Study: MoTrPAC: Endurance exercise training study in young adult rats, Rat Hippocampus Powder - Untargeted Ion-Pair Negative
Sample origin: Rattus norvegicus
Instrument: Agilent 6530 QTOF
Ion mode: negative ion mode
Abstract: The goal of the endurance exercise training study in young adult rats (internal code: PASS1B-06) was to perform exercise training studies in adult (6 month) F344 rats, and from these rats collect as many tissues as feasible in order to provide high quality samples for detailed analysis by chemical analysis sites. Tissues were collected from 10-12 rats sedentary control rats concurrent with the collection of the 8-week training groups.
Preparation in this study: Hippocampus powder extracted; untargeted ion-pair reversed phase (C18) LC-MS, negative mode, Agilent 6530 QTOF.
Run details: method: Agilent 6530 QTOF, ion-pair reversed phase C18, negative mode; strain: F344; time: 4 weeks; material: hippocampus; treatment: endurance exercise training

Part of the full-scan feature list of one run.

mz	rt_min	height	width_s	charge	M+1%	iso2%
764.089	15.06	2.3e3	5	1	27	-
849.066	15.06	2.1e3	5	-	-	-
337.206	15.06	2.1e3	4	-	-	-
493.339	15.06	2.0e3	6	-	-	-
1104.000	15.06	1.5e3	6	-	-	-
486.875	15.06	1.5e3	6	-	-	-
1019.021	15.06	1.3e3	5	-	-	-
852.238	15.06	1.2e3	4	-	-	-
1189.107	15.06	1.2e3	5	-	-	-
728.592	15.06	1.1e3	28	-	-	-
554.006	15.06	1.1e3	6	-	-	-
396.146	15.06	9.3e2	6	-	-	-
821.032	15.06	9.1e2	6	-	-	-
682.282	15.08	3.7e3	4	-	-	-
509.156	15.08	3.1e3	6	1	19	-
911.762	15.08	2.8e3	6	-	-	-
656.832	15.08	2.6e3	6	-	-	-
497.314	15.08	1.9e3	6	-	-	-
822.611	15.08	1.9e3	6	1	40	31
767.260	15.08	1.9e3	6	-	-	-
571.854	15.08	1.7e3	6	-	-	-
491.321	15.08	1.5e3	7	-	-	-
671.355	15.08	1.3e3	4	-	-	-
787.611	15.08	1.1e3	6	-	-	-
657.279	15.08	9.8e2	9	-	-	-
697.321	15.10	3.7e3	8	-	-	-
495.299	15.10	1.3e3	28	-	-	-
604.359	15.13	2.1e3	15	-	-	-
708.352	15.13	1.6e3	11	-	-	-
566.303	15.13	1.1e3	7	-	-	-
573.379	15.15	2.3e3	4	-	-	-
1054.578	15.15	1.2e3	6	-	-	-
806.440	15.15	9.7e2	4	-	-	-
741.808	15.20	2.9e3	6	-	-	-
996.743	15.20	2.6e3	6	-	-	-
589.389	15.20	1.8e3	11	-	-	-
425.258	15.20	1.5e3	5	-	-	-
779.415	15.20	1.5e3	6	-	-	-
729.394	15.20	1.4e3	5	-	-	-
646.367	15.20	1.1e3	4	-	-	-
